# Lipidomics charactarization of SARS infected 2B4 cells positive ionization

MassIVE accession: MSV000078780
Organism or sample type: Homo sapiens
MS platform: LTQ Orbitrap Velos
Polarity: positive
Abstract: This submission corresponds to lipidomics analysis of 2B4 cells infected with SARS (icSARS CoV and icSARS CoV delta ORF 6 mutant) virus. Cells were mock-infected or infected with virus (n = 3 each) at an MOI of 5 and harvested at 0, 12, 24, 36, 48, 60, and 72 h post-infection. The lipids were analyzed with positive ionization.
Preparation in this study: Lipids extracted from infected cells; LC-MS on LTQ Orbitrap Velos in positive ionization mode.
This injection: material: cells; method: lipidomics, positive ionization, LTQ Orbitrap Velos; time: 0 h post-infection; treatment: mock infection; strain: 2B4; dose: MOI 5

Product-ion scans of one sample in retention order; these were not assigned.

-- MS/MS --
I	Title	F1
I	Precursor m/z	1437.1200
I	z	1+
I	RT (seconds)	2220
No.	m/z	relative abundance
1	703.6182	40.3
2	704.6086	80.9
3	705.6377	29.6
4	706.5214	12.6
5	707.5438	11.3
6	717.8397	4.3
7	719.7256	3.3
8	730.5491	11.8
9	731.5784	13.5
10	732.6165	35.1
11	733.5912	71.7
12	734.5774	50.6
13	746.7207	5.3
14	747.6846	9.2
15	887.7639	4.0
16	915.6616	42.5
17	916.6578	100.0
18	917.6595	84.3

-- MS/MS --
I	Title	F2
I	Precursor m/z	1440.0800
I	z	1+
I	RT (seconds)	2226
No.	m/z	relative abundance
1	706.5909	58.3
2	707.5980	89.4
3	708.6188	52.1
4	720.6514	8.1
5	721.6247	12.2
6	722.5896	9.1
7	732.5964	61.6
8	733.6070	100.0
9	734.6150	64.1
10	746.7460	6.5
11	747.7229	14.2
12	748.6064	7.2
13	889.6598	2.7
14	890.7166	3.0
15	891.6968	3.8
16	916.7675	5.7
17	917.6979	8.3
18	1381.1919	11.7

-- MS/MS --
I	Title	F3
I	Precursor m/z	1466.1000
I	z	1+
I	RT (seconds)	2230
No.	m/z	relative abundance
1	706.6157	4.8
2	707.6758	2.6
3	708.6027	1.2
4	732.5925	58.6
5	733.5898	100.0
6	734.5931	61.6
7	746.6727	7.9
8	747.6167	13.0
9	748.5846	10.3
10	758.8032	1.8
11	759.6213	2.3
12	760.5875	8.5
13	818.7902	1.9
14	915.7499	2.8
15	916.7197	4.6
16	917.7239	5.5
17	1407.1233	6.2

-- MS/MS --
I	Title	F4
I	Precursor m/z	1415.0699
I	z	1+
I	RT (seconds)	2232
No.	m/z	relative abundance
1	706.5576	37.7
2	707.5714	100.0
3	708.5771	94.9
4	709.5745	47.6
5	710.5934	1.5
6	720.6294	4.3
7	721.5952	10.6
8	722.5985	15.9
9	723.6298	6.7
10	793.7762	1.2
11	889.5225	1.1
12	890.6896	4.0
13	891.7174	6.5
14	892.7140	3.0
15	895.6566	1.4
16	1356.0681	7.3

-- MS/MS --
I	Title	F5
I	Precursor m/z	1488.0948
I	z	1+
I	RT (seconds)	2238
No.	m/z	relative abundance
1	706.5621	73.9
2	707.5715	5.3
3	720.6185	10.2
4	732.6762	67.4
5	746.7008	16.3
6	756.5906	91.1
7	770.6111	13.0
8	781.7512	8.6
9	782.6249	100.0
10	783.5697	4.8
11	784.5837	4.8
12	785.6155	5.4
13	796.6703	11.3
14	915.7833	6.2
15	939.7249	5.2
16	965.7754	5.2
17	967.8010	8.7
18	1429.0337	11.7

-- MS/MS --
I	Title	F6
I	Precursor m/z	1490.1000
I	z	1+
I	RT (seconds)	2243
No.	m/z	relative abundance
1	706.6350	2.2
2	707.6351	2.6
3	731.9716	1.5
4	732.6172	88.5
5	733.6410	7.0
6	734.5874	3.3
7	746.6273	10.1
8	756.6115	2.6
9	757.5965	8.0
10	758.6160	100.0
11	772.5964	12.4
12	782.6728	1.6
13	783.6271	3.8
14	784.6832	3.9
15	856.6381	1.7
16	915.7921	5.4
17	941.7346	5.0
18	1431.1908	5.9

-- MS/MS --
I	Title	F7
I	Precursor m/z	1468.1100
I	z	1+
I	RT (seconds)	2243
No.	m/z	relative abundance
1	703.5850	21.7
2	704.6271	15.2
3	732.5728	23.5
4	733.5869	70.8
5	734.5935	100.0
6	735.5867	76.5
7	736.6011	29.6
8	747.6779	8.0
9	748.6920	12.4
10	749.7074	12.1
11	750.6857	4.2
12	764.6569	23.9
13	765.5780	22.8
14	917.7472	4.8
15	918.6649	5.5
16	947.5948	22.1
17	948.6851	29.0
18	1409.1174	11.3

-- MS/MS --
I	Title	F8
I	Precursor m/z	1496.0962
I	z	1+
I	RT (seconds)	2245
No.	m/z	relative abundance
1	690.6378	1.0
2	706.6147	3.1
3	732.6240	84.1
4	733.7235	1.4
5	746.6310	11.3
6	764.5922	100.0
7	765.5799	1.2
8	778.6386	11.1
9	790.7014	4.6
10	806.7131	1.3
11	817.6951	1.0
12	915.6781	6.0
13	947.7665	4.4
14	1437.0902	4.6

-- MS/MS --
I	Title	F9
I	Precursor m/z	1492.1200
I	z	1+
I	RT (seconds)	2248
No.	m/z	relative abundance
1	732.5897	72.0
2	733.5752	82.7
3	734.5942	49.8
4	746.7104	12.7
5	747.6402	12.6
6	748.7057	5.9
7	758.6058	53.5
8	759.6058	100.0
9	760.6012	79.5
10	772.6949	6.7
11	773.6300	13.7
12	774.6528	11.5
13	915.6658	3.7
14	916.6829	4.8
15	917.6528	3.3
16	942.6569	6.4
17	943.6663	5.2
18	1433.0835	15.1

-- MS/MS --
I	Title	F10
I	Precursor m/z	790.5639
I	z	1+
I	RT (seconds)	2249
No.	m/z	relative abundance
1	184.0358	22.5
2	506.3414	1.0
3	524.3364	2.0
4	591.6004	1.7
5	605.5847	100.0
6	606.2864	4.1
7	649.5610	16.7
8	772.6899	1.3

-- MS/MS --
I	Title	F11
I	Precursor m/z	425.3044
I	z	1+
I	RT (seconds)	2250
No.	m/z	relative abundance
1	165.0483	2.7
2	175.1203	8.4
3	203.1218	35.1
4	204.1195	3.9
5	205.1325	1.8
6	221.1090	2.1
7	233.1568	5.9
8	243.1313	3.0
9	247.1238	1.7
10	257.1058	27.4
11	273.1942	1.5
12	311.2227	1.9
13	313.1461	19.8
14	367.3385	1.5
15	368.2662	3.5
16	369.2422	100.0
17	397.3353	3.4
18	407.2728	4.8

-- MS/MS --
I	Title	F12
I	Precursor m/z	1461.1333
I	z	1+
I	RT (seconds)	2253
No.	m/z	relative abundance
1	685.5946	2.2
2	703.5894	56.7
3	717.6083	2.0
4	728.5616	4.0
5	729.6544	9.8
6	732.5942	8.1
7	754.5503	2.0
8	755.5571	4.2
9	757.6552	1.9
10	758.5725	82.9
11	759.5587	1.2
12	772.6968	7.2
13	861.7520	1.9
14	882.5287	1.4
15	886.7156	1.6
16	915.7074	7.2
17	941.6255	100.0
18	1402.1484	1.8

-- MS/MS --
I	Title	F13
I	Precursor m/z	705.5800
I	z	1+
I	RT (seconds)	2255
No.	m/z	relative abundance
1	107.9422	1.3
2	124.9997	1.4
3	127.0594	1.2
4	182.1313	1.2
5	184.0731	100.0
6	185.0768	24.7
7	186.0778	11.0
8	188.9953	1.6
9	203.7686	1.3
10	215.1184	1.4
11	218.1626	1.3
12	238.0565	1.3
13	307.7915	1.6
14	343.3098	1.7
15	493.9023	1.6
16	689.8084	1.4

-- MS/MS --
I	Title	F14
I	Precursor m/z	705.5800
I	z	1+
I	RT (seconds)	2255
No.	m/z	relative abundance
1	184.0466	100.0
2	185.0526	35.4
3	186.0162	11.6
4	687.6530	19.3

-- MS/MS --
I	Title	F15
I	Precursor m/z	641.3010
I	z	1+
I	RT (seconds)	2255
No.	m/z	relative abundance
1	249.2124	3.3
2	267.2271	71.4
3	339.9930	23.9
4	419.2434	1.8
5	420.2492	2.2
6	476.3276	1.9
7	528.2994	2.7
8	529.3395	1.3
9	583.3088	3.7
10	584.3528	31.2
11	585.3372	11.9
12	585.9860	1.1
13	622.1903	1.8
14	623.0815	3.2
15	624.2292	100.0
16	624.8505	3.1

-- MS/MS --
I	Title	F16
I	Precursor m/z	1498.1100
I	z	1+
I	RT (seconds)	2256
No.	m/z	relative abundance
1	732.5763	81.8
2	733.5972	85.0
3	734.6134	46.9
4	746.5941	11.8
5	747.6705	16.5
6	748.6901	4.0
7	764.5668	51.1
8	765.6093	95.7
9	766.5925	100.0
10	779.7142	11.0
11	780.6364	10.3
12	791.6991	4.9
13	792.6921	10.6
14	915.6859	5.1
15	916.7507	5.9
16	948.6809	4.5
17	949.6495	5.5
18	1439.1440	14.0

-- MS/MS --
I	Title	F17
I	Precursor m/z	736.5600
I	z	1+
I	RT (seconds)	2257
No.	m/z	relative abundance
1	91.0889	1.6
2	125.0789	1.6
3	133.1082	1.4
4	159.9431	1.2
5	184.0732	100.0
6	185.0768	42.4
7	186.0777	42.1
8	187.0811	11.3
9	188.0808	1.8
10	206.7603	1.5
11	218.1640	1.6
12	219.8107	1.6
13	225.9447	1.5
14	335.9621	1.7
15	443.0280	1.8
16	455.8289	1.4
17	677.1842	1.5

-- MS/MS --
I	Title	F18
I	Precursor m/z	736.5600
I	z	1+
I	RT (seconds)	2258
No.	m/z	relative abundance
1	184.0097	100.0
2	185.0135	58.7
3	186.0145	52.1
4	186.9863	14.7
5	188.2319	1.3
6	351.2339	1.4
7	482.5303	2.0
8	497.9686	1.4
9	498.5875	1.1
10	595.6166	6.9
11	630.5725	1.8
12	677.6440	1.9
13	680.3173	1.9
14	718.5820	3.0
15	719.5786	1.7
16	736.5637	1.8

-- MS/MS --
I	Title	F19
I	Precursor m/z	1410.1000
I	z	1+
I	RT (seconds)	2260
No.	m/z	relative abundance
1	677.7481	3.8
2	678.6604	38.4
3	692.7178	4.5
4	703.5925	59.1
5	704.6243	57.2
6	706.5753	62.1
7	707.5717	60.6
8	718.4510	5.3
9	720.5957	10.7
10	721.6177	10.8
11	732.6610	28.2
12	733.5922	4.0
13	746.6302	6.5
14	889.6774	78.4
15	890.6675	100.0
16	891.3743	3.2
17	915.6719	3.8
18	1351.2104	4.3

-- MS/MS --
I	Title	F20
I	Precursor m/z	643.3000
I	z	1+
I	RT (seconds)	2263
No.	m/z	relative abundance
1	249.2744	1.4
2	251.2220	1.5
3	267.2175	46.1
4	268.2849	19.1
5	269.2672	17.2
6	309.3611	3.1
7	339.9767	7.5
8	340.9979	3.6
9	341.9947	15.1
10	502.6141	1.1
11	585.4060	2.1
12	586.3805	3.4
13	587.4423	2.4
14	625.4092	20.4
15	626.2899	100.0

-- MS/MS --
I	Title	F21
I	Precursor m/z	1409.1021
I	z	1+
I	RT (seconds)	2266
No.	m/z	relative abundance
1	676.6450	1.9
2	677.6007	3.6
3	685.6576	2.2
4	702.8491	2.3
5	703.6174	69.1
6	704.6919	3.9
7	705.7083	2.8
8	706.5616	86.0
9	717.6100	3.4
10	720.6528	9.1
11	732.6886	2.9
12	733.5992	5.1
13	830.6262	1.9
14	886.5603	2.4
15	888.9871	6.3
16	889.6543	100.0
17	890.6541	2.6
18	1350.2267	2.1

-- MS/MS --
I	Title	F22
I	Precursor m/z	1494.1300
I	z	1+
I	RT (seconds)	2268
No.	m/z	relative abundance
1	104.1063	1.1
2	124.9997	2.2
3	184.0732	100.0
4	185.0768	19.5
5	186.0775	10.7

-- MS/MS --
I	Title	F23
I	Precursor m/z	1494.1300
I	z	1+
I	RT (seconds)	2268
No.	m/z	relative abundance
1	732.6239	27.8
2	733.6041	77.0
3	734.6008	82.2
4	735.5976	56.4
5	736.5857	19.4
6	747.6263	7.9
7	748.6473	11.4
8	758.6243	21.5
9	759.6063	60.1
10	760.6283	100.0
11	761.6744	73.2
12	762.6346	33.8
13	773.6099	8.5
14	774.7169	11.6
15	775.6985	13.9
16	943.7584	7.6
17	944.7915	6.8
18	1435.1450	14.6

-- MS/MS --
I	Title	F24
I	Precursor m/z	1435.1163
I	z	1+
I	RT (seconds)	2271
No.	m/z	relative abundance
1	685.6469	2.8
2	702.6844	1.3
3	703.6213	52.2
4	704.5656	1.6
5	717.6542	2.1
6	732.5904	78.4
7	733.6534	1.5
8	746.6809	9.4
9	835.8165	1.2
10	856.6494	1.4
11	886.7870	1.0
12	915.6798	100.0
13	916.6224	2.1
14	1376.2166	2.5

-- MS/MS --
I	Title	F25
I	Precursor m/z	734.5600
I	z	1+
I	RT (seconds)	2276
No.	m/z	relative abundance
1	184.0454	100.0
2	185.0401	30.7
3	186.0544	13.9

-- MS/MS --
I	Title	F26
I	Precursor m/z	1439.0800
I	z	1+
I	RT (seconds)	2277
No.	m/z	relative abundance
1	706.5497	97.4
2	707.5781	86.7
3	720.5931	14.6
4	721.6290	15.9
5	732.5942	93.4
6	733.5744	100.0
7	734.4886	3.1
8	735.3777	1.7
9	746.5869	10.2
10	747.5888	16.7
11	791.9386	1.4
12	857.4739	1.6
13	889.7745	3.7
14	890.7017	6.6
15	915.6570	8.3
16	916.6790	7.6
17	918.7252	1.8
18	1380.1051	10.1

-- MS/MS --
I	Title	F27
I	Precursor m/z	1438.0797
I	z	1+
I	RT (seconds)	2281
No.	m/z	relative abundance
1	704.6526	1.8
2	705.6324	2.5
3	706.5725	90.9
4	720.5928	14.4
5	732.6029	100.0
6	733.6028	3.0
7	734.7083	2.6
8	746.6617	11.7
9	791.8087	1.0
10	856.6379	1.1
11	889.6989	7.3
12	915.6661	6.4
13	916.8854	1.7
14	917.7517	2.7
15	918.7505	1.1
16	1379.1593	7.2

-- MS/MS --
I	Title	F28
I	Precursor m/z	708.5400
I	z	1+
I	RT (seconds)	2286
No.	m/z	relative abundance
1	124.9996	4.2
2	184.0730	100.0
3	185.0767	27.1
4	186.0774	12.2

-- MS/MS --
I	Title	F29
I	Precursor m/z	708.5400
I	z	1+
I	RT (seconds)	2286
No.	m/z	relative abundance
1	184.0224	100.0
2	184.9952	31.8
3	186.0123	13.6
4	652.4906	2.0

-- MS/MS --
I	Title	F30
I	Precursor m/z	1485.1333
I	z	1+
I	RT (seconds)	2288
No.	m/z	relative abundance
1	685.7161	1.7
2	703.6033	50.4
3	717.6440	3.4
4	732.5928	4.6
5	733.6456	3.0
6	752.6488	3.0
7	753.6788	3.6
8	766.7113	1.1
9	782.6412	73.2
10	783.6520	4.0
11	796.6671	8.8
12	867.8391	1.1
13	885.7826	1.2
14	886.6964	1.2
15	906.6473	1.3
16	965.7217	100.0
17	966.7946	1.5
18	1426.2533	1.5

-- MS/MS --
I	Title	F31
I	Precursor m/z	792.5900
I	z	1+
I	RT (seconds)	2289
No.	m/z	relative abundance
1	184.0222	100.0
2	185.0239	3.2
3	508.4048	1.3
4	605.6195	2.4
5	606.6175	3.6
6	607.6121	18.9
7	623.6259	1.1
8	649.5966	1.5
9	650.5980	2.1
10	651.5797	19.6
11	733.5321	2.1
12	774.7021	1.6

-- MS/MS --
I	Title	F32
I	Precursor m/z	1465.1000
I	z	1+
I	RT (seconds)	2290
No.	m/z	relative abundance
1	706.6050	3.1
2	707.6166	2.7
3	732.5939	96.7
4	733.5989	100.0
5	734.6158	1.1
6	746.6205	11.9
7	747.6226	13.3
8	758.6187	3.5
9	759.5699	3.3
10	915.6975	4.1
11	916.6909	6.1
12	1406.0734	5.5

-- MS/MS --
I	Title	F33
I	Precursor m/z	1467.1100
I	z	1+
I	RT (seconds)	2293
No.	m/z	relative abundance
1	707.6178	3.9
2	708.6672	4.0
3	732.6230	40.6
4	733.6185	96.7
5	734.6096	100.0
6	735.6180	43.1
7	746.6276	6.8
8	747.6305	12.9
9	748.6213	12.8
10	749.7047	5.0
11	758.6591	2.0
12	759.5925	3.5
13	760.6593	4.5
14	761.6818	3.1
15	916.6686	5.5
16	917.6693	6.2
17	918.7272	4.2
18	1408.1396	7.3

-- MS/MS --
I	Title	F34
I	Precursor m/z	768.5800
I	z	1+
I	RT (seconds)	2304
No.	m/z	relative abundance
1	184.0257	100.0
2	185.0038	24.6
3	186.0215	8.3
4	585.5433	1.0
5	625.5176	2.6
6	626.6047	1.4
7	627.5852	17.0
8	709.6066	2.0
9	750.6959	1.1

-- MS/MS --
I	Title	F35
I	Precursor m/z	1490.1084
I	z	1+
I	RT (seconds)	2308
No.	m/z	relative abundance
1	706.6621	1.6
2	708.7155	1.1
3	732.5808	82.2
4	733.2921	2.9
5	746.6331	11.3
6	758.6061	100.0
7	772.6100	11.4
8	783.7069	2.7
9	784.6547	2.2
10	817.8438	2.0
11	915.7277	5.1
12	941.7601	4.1
13	1431.1215	4.9

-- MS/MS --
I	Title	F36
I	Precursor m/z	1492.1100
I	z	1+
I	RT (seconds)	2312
No.	m/z	relative abundance
1	732.6130	56.0
2	733.6143	91.2
3	734.6089	43.2
4	746.6277	10.8
5	747.7057	13.0
6	748.6686	6.5
7	758.6492	50.9
8	759.6346	100.0
9	760.6477	59.4
10	772.6581	5.4
11	773.6570	12.5
12	774.7720	7.8
13	916.7899	7.3
14	917.6947	2.8
15	941.8086	4.3
16	942.7533	6.8
17	943.7704	4.5
18	1433.2008	6.6

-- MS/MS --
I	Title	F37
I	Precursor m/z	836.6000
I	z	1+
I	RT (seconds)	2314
No.	m/z	relative abundance
1	183.9934	100.0
2	184.9763	20.4
3	185.9919	4.3
4	522.3745	1.2
5	523.3115	1.1
6	651.5563	54.1
7	652.4992	1.5
8	754.6136	1.6
9	818.5631	2.5

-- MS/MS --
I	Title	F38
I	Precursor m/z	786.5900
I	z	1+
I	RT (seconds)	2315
No.	m/z	relative abundance
1	120.9661	1.0
2	124.9998	2.3
3	164.0081	1.4
4	184.0732	100.0
5	185.0769	20.9
6	186.0777	11.8
7	187.0808	1.2
8	645.4854	3.1

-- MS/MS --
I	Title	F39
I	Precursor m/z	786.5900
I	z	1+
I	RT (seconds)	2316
No.	m/z	relative abundance
1	183.9940	100.0
2	184.9867	24.0
3	185.9929	11.3
4	187.0023	1.5
5	645.4833	14.3
6	663.5417	1.2
7	727.4822	2.6
8	743.4908	16.6

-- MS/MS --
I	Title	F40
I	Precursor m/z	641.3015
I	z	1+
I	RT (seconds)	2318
No.	m/z	relative abundance
1	137.1087	1.1
2	249.2959	3.9
3	267.2224	73.3
4	339.9933	20.8
5	584.4257	1.2
6	585.3670	1.2
7	622.5939	2.4
8	624.2337	100.0

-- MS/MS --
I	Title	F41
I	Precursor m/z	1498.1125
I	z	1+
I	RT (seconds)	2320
No.	m/z	relative abundance
1	706.5718	5.3
2	716.6880	5.2
3	732.5791	57.9
4	733.6840	2.8
5	740.5832	6.8
6	746.6555	12.5
7	758.6460	4.7
8	765.9464	4.2
9	766.5913	100.0
10	780.6235	11.8
11	782.6837	4.4
12	792.7450	8.2
13	793.7139	2.6
14	808.5881	3.2
15	915.6865	7.1
16	949.6367	2.4
17	975.7621	2.0
18	1439.2344	7.4

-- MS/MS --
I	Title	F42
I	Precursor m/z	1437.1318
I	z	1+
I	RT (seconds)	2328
No.	m/z	relative abundance
1	678.6198	1.3
2	679.5280	1.7
3	704.7247	4.7
4	705.6310	61.6
5	706.4093	1.2
6	719.6803	3.2
7	732.5784	100.0
8	733.5177	5.5
9	734.6309	1.7
10	746.6027	7.5
11	758.6151	2.3
12	759.7275	1.6
13	835.6910	2.0
14	888.7118	1.7
15	915.6450	91.2
16	916.6416	4.3
17	917.7194	2.3
18	1378.0709	1.7

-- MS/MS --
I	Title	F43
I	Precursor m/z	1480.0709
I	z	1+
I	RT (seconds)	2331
No.	m/z	relative abundance
1	720.5973	63.1
2	721.5705	99.6
3	722.5360	50.2
4	733.6265	9.9
5	734.7833	10.4
6	735.7313	14.3
7	736.6053	10.6
8	746.5736	9.7
9	747.7313	18.1
10	758.6258	70.6
11	759.5896	100.0
12	760.5576	62.4
13	761.4673	7.2
14	773.6335	24.3
15	774.6658	8.2
16	904.8374	6.6
17	942.7795	6.2
18	1421.2000	13.4

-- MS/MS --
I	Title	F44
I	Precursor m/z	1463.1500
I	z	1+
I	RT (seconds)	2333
No.	m/z	relative abundance
1	704.7246	2.9
2	705.6581	62.1
3	719.6757	3.6
4	758.6219	100.0
5	759.7339	4.0
6	760.7235	1.1
7	772.7189	9.9
8	861.7982	2.5
9	888.8073	1.5
10	941.6953	94.9
11	942.7493	3.4
12	943.6820	2.5
13	1404.2218	2.0

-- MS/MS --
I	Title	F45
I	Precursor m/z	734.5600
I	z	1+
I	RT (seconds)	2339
No.	m/z	relative abundance
1	184.0118	100.0
2	184.9863	29.5
3	186.0104	13.0
4	350.2241	6.4
5	364.2493	1.1
6	385.3205	2.6
7	716.4963	1.6

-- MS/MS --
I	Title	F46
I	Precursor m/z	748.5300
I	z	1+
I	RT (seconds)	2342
No.	m/z	relative abundance
1	184.0219	6.7
2	185.0106	1.4
3	292.2700	1.3
4	359.2491	26.9
5	361.2628	3.6
6	362.2252	5.3
7	387.3006	2.5
8	388.2676	13.0
9	390.2859	100.0
10	482.2695	1.0
11	607.5531	3.9
12	624.5947	1.4
13	730.5504	16.6

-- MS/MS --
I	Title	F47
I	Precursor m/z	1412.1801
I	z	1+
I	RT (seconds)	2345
No.	m/z	relative abundance
1	688.7300	1.4
2	705.6404	42.4
3	706.6437	100.0
4	707.6147	49.7
5	708.3704	2.1
6	719.8508	1.7
7	720.7306	4.7
8	721.7151	2.5
9	790.8387	1.1
10	809.7404	2.3
11	871.8876	1.1
12	888.7921	18.0
13	889.7517	52.1
14	890.7598	54.0
15	891.7499	1.5
16	1229.2821	1.5
17	1353.2200	1.6
18	1395.7966	1.2

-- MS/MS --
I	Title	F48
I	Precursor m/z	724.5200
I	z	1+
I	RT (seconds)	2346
No.	m/z	relative abundance
1	266.2864	1.7
2	267.2530	2.3
3	268.2299	1.3
4	359.2550	17.1
5	360.2675	30.8
6	361.2639	22.9
7	364.2720	68.6
8	365.2600	100.0
9	366.2556	50.9
10	583.5526	5.2
11	648.4926	1.4
12	668.4083	7.6
13	706.5667	32.0

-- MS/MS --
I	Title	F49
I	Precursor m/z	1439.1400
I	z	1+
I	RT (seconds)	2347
No.	m/z	relative abundance
1	705.6519	28.1
2	706.6620	72.0
3	707.6279	44.8
4	719.7262	1.8
5	720.7612	4.8
6	721.7008	5.0
7	732.5863	59.9
8	733.6120	100.0
9	734.5985	46.5
10	746.6618	4.8
11	747.6974	9.3
12	748.6198	6.6
13	889.7153	3.5
14	890.7435	1.9
15	915.7041	28.9
16	916.7035	69.9
17	917.6925	57.2
18	1380.2231	4.4

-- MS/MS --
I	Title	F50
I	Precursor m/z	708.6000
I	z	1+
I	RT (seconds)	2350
No.	m/z	relative abundance
1	124.9997	4.4
2	127.0042	1.1
3	184.0731	100.0
4	185.0768	32.5
5	186.0775	22.5
6	187.0803	2.2

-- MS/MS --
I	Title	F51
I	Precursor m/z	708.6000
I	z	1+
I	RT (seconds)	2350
No.	m/z	relative abundance
1	184.0229	100.0
2	185.0020	44.1
3	186.0123	29.7
4	186.9939	4.0
5	690.6343	8.3

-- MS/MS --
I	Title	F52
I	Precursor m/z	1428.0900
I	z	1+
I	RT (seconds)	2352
No.	m/z	relative abundance
1	664.7328	6.0
2	705.7767	9.1
3	706.7227	66.4
4	707.6301	59.0
5	708.6636	44.8
6	720.9014	17.3
7	721.7427	63.2
8	722.6684	85.8
9	723.6549	7.3
10	734.8540	8.5
11	767.6795	10.5
12	777.9293	6.5
13	825.6368	16.1
14	903.8699	8.0
15	904.6467	56.4
16	905.7739	100.0
17	906.8887	50.7
18	1245.3721	21.9

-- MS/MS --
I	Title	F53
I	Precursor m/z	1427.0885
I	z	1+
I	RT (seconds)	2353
No.	m/z	relative abundance
1	496.5261	2.0
2	694.7886	5.3
3	705.7703	14.3
4	706.7150	58.2
5	707.7776	35.9
6	708.5769	2.8
7	720.6424	60.0
8	721.7144	100.0
9	722.7081	52.8
10	734.6509	7.7
11	736.6787	2.8
12	791.8032	2.3
13	846.8018	5.4
14	890.8896	2.0
15	903.9283	43.8
16	904.7311	51.0
17	905.7803	35.7
18	1368.3547	11.0

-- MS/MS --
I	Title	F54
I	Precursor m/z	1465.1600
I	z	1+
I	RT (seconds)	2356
No.	m/z	relative abundance
1	705.7484	34.9
2	706.6476	54.9
3	707.5959	38.8
4	720.7320	5.3
5	732.5817	26.5
6	733.5667	31.5
7	747.7161	3.9
8	758.6013	57.3
9	759.6011	100.0
10	760.6060	56.5
11	772.6693	6.5
12	773.6345	8.0
13	774.7224	5.6
14	889.7573	2.4
15	941.8060	29.6
16	942.7007	65.9
17	943.6809	52.3
18	1406.1062	7.4

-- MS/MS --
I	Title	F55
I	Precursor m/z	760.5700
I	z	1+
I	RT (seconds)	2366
No.	m/z	relative abundance
1	184.0419	100.0
2	185.0245	27.3
3	186.0319	10.1
4	376.3059	1.7
5	497.3456	1.1

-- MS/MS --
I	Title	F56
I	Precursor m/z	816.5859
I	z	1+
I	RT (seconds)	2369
No.	m/z	relative abundance
1	184.0278	100.0
2	506.4495	3.0
3	550.3761	15.6
4	605.5621	3.8
5	629.6831	1.5
6	630.7037	1.9
7	631.6360	35.3
8	675.5945	30.1
9	756.6395	1.8
10	757.6146	3.2
11	758.7155	2.4
12	798.6917	3.1
13	799.6688	2.0

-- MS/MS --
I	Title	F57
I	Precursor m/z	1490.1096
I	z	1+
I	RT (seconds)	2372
No.	m/z	relative abundance
1	705.6836	13.4
2	706.6374	19.7
3	720.7228	2.4
4	732.6049	91.4
5	733.7195	1.7
6	746.6854	12.8
7	758.6288	100.0
8	759.6895	2.1
9	772.7065	13.5
10	784.6632	31.7
11	785.6393	23.7
12	798.6793	3.2
13	799.6206	2.6
14	915.6420	4.4
15	941.7649	5.1
16	967.7389	17.7
17	968.7069	25.7
18	1431.2505	6.2

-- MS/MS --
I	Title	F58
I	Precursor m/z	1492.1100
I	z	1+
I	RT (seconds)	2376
No.	m/z	relative abundance
1	706.6895	10.6
2	707.6271	10.2
3	732.5927	52.3
4	733.5929	83.2
5	734.6110	49.2
6	746.6386	8.7
7	747.6667	14.3
8	748.6829	8.2
9	758.6154	51.2
10	759.6058	100.0
11	760.6351	67.1
12	773.6199	14.0
13	774.6842	7.5
14	785.6295	19.7
15	786.6368	16.8
16	942.4858	8.2
17	969.6600	10.4
18	1433.1293	12.7

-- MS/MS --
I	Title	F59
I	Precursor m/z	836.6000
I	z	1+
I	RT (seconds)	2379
No.	m/z	relative abundance
1	184.0080	84.4
2	185.0174	17.1
3	186.0044	3.2
4	508.4556	1.3
5	553.3712	1.3
6	651.5899	100.0
7	652.6738	1.3
8	677.5483	1.6
9	678.5081	3.1
10	705.6833	3.0
11	738.7354	1.2
12	818.5895	2.4

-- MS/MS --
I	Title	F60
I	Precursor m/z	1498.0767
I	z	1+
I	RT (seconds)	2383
No.	m/z	relative abundance
1	690.7051	28.4
2	706.6614	24.5
3	707.6635	22.2
4	708.6229	12.9
5	716.7043	18.0
6	732.5909	29.9
7	740.6985	42.8
8	746.7308	12.4
9	758.6820	25.0
10	766.6221	100.0
11	782.6815	27.2
12	790.7350	12.5
13	791.6024	44.3
14	792.7206	62.3
15	793.7083	22.6
16	808.6439	66.3
17	975.8472	16.7
18	1439.1241	15.5

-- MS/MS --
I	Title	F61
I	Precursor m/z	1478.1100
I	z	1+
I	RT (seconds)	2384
No.	m/z	relative abundance
1	720.5789	91.6
2	721.4205	2.1
3	732.5901	33.3
4	733.6242	1.0
5	734.7238	13.1
6	746.6278	42.4
7	758.6273	100.0
8	759.7230	3.0
9	760.7089	5.2
10	772.6248	13.7
11	805.7518	1.1
12	843.7007	1.4
13	882.7142	1.3
14	903.6683	5.6
15	915.7998	1.9
16	929.7301	2.1
17	941.7583	6.8
18	1419.1960	8.6

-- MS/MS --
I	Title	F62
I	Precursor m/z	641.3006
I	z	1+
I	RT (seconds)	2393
No.	m/z	relative abundance
1	249.2202	2.8
2	267.2248	59.2
3	283.3412	1.6
4	303.2464	1.9
5	339.9741	18.7
6	341.2859	1.3
7	355.3244	2.6
8	529.4327	2.8
9	567.5219	1.5
10	584.3824	6.7
11	585.4370	38.0
12	586.4177	1.0
13	622.6643	3.1
14	624.1677	100.0
15	624.8320	3.6

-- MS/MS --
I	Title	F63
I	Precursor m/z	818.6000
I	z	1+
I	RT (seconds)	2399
No.	m/z	relative abundance
1	184.0259	100.0
2	185.0171	15.1
3	186.0142	3.1
4	506.3854	1.1
5	507.3739	1.6
6	550.3425	4.9
7	551.3680	9.6
8	552.4060	3.2
9	633.6212	13.2
10	635.5527	1.4
11	677.6207	2.7
12	759.5253	5.8
13	800.7592	2.8
14	801.5231	3.8

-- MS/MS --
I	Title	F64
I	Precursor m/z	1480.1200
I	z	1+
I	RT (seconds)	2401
No.	m/z	relative abundance
1	690.6862	74.5
2	704.7664	12.8
3	720.6111	65.6
4	721.6376	80.2
5	722.6453	47.4
6	732.6248	46.0
7	733.6317	87.4
8	734.6301	54.5
9	735.6951	15.7
10	746.6427	57.1
11	747.6286	93.8
12	748.6700	56.3
13	758.6133	52.6
14	759.6284	100.0
15	760.6500	87.0
16	773.6311	13.4
17	790.6228	89.1
18	1421.2826	25.2

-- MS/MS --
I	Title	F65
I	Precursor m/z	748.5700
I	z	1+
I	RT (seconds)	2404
No.	m/z	relative abundance
1	104.1069	1.1
2	124.9996	5.7
3	184.0731	100.0
4	185.0767	24.4
5	186.0775	10.1

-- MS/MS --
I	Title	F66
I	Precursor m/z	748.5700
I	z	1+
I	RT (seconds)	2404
No.	m/z	relative abundance
1	184.0267	100.0
2	185.0060	29.5
3	186.0311	9.8
4	292.2834	1.3
5	359.2427	21.9
6	361.3198	2.9
7	364.2532	5.9
8	385.2592	2.4
9	387.3387	1.0
10	388.2495	13.2
11	390.2775	77.4
12	391.2869	1.1
13	607.6147	2.1
14	624.4946	2.4
15	730.5584	14.6

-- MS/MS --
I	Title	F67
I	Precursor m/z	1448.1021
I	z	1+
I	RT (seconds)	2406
No.	m/z	relative abundance
1	450.4172	1.2
2	690.5972	79.2
3	691.6705	1.1
4	702.7283	1.1
5	704.6056	10.6
6	716.6168	8.9
7	730.7109	1.2
8	732.6188	9.6
9	746.6572	2.2
10	758.6078	100.0
11	759.6040	2.1
12	772.7087	12.8
13	873.7235	4.4
14	915.7889	1.2
15	941.7502	7.9
16	1389.1235	5.9

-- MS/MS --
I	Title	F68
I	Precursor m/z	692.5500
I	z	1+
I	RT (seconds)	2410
No.	m/z	relative abundance
1	184.0202	100.0
2	184.9949	23.9
3	186.0109	10.0
4	233.1443	1.9
5	234.2383	1.3
6	450.4241	1.5
7	451.3417	2.5
8	452.3893	2.5
9	482.4723	1.5
10	551.5311	3.2
11	635.4827	1.8
12	636.4801	15.8

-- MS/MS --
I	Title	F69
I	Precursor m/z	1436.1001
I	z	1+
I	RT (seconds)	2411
No.	m/z	relative abundance
1	690.5936	81.7
2	691.6197	78.2
3	704.5865	11.9
4	705.6616	20.0
5	716.6223	8.4
6	717.6249	9.8
7	720.6737	8.4
8	721.7246	5.6
9	732.6139	9.6
10	746.6240	88.2
11	747.6469	100.0
12	760.6734	10.2
13	761.7094	13.2
14	873.7430	5.1
15	915.6414	6.3
16	929.7520	5.2
17	930.6908	7.5
18	1378.0670	11.2

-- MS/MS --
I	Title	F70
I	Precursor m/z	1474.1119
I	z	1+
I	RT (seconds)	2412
No.	m/z	relative abundance
1	690.5933	79.0
2	691.6306	3.8
3	692.7244	2.2
4	704.5897	13.8
5	716.6362	27.3
6	730.6744	4.0
7	732.7333	2.1
8	742.7777	1.7
9	758.6023	28.8
10	772.7552	3.3
11	782.6633	2.3
12	783.6716	4.8
13	784.6431	100.0
14	798.6475	15.3
15	873.7029	2.9
16	941.6573	2.8
17	967.7047	11.8
18	1415.1234	6.6

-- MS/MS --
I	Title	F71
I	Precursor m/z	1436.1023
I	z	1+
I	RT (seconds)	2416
No.	m/z	relative abundance
1	690.5999	81.8
2	691.4758	1.5
3	704.6316	13.9
4	716.6696	6.7
5	720.6080	5.2
6	730.6832	1.1
7	732.6633	1.5
8	734.6133	1.4
9	746.6252	100.0
10	760.6261	12.9
11	775.6763	1.3
12	814.5776	1.1
13	831.8062	1.2
14	873.7229	4.0
15	916.7599	1.1
16	929.6957	7.3
17	1377.1755	5.4

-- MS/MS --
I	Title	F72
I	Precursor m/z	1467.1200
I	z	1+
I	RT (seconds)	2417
No.	m/z	relative abundance
1	708.6710	2.1
2	720.5792	99.2
3	721.5674	94.2
4	733.6413	6.3
5	734.6028	18.8
6	735.6498	16.3
7	746.5928	100.0
8	747.6090	97.7
9	748.5787	3.3
10	759.6846	1.8
11	760.6252	12.1
12	761.6689	17.3
13	832.7925	2.2
14	903.6516	3.3
15	904.6893	6.6
16	929.6270	5.1
17	930.7970	6.8
18	1408.1392	9.2

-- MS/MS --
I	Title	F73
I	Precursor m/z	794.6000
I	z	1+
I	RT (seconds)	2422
No.	m/z	relative abundance
1	184.0148	100.0
2	184.9966	21.8
3	186.0087	5.1
4	483.3932	1.1
5	611.5550	3.2
6	651.5822	1.9
7	652.5981	3.1
8	653.5862	27.8
9	735.5334	14.7
10	794.5960	1.1

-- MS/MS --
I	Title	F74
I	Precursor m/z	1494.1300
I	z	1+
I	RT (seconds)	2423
No.	m/z	relative abundance
1	720.6305	2.2
2	721.6079	2.5
3	722.6405	1.7
4	734.7085	1.2
5	746.6311	57.8
6	747.6429	100.0
7	748.6469	60.7
8	760.7889	9.7
9	761.6581	15.4
10	762.6627	8.3
11	772.7214	1.4
12	773.7856	2.5
13	774.6586	2.2
14	929.6973	1.9
15	930.8054	5.1
16	931.7095	4.1
17	1434.4255	1.1
18	1435.2928	5.2
